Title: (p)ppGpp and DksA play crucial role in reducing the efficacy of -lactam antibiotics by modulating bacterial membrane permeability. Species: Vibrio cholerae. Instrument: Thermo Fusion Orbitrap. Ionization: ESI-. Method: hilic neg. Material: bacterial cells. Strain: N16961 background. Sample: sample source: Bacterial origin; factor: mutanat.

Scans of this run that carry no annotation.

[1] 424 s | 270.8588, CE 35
59.0135  100 / 101.9898  83 / 132.9458  98 / 163.8082  82

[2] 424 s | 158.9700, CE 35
59.0135  100 / 60.0168  4 / 61.0177  6

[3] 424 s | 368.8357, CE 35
59.0134  100 / 79.0189  61 / 94.9806  72 / 113.8867  68 / 165.1190  64 / 255.0080  70

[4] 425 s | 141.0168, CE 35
59.0135  100

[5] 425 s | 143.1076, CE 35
59.0135  100

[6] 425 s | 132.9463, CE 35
50.5557  8 / 52.3798  8 / 55.4344  9 / 59.0135  100 / 69.2232  9 / 77.2362  11 / 85.1322  8 / 96.7077  11 / 100.2993  10 / 122.5358  9

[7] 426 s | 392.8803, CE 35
59.0135  100 / 141.0161  3 / 156.9904  35

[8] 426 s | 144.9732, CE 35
59.0135  100 / 60.0168  4 / 61.0176  7

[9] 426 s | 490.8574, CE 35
59.0135  100 / 156.9904  68 / 170.1846  3 / 294.9026  42 / 364.8480  3 / 392.8796  5

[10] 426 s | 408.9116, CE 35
59.0135  100 / 156.9904  73

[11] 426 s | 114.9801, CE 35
55.4818  81 / 59.0134  100 / 77.2388  92 / 81.8374  82

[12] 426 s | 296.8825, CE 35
59.0135  100 / 142.9747  10 / 156.9902  4
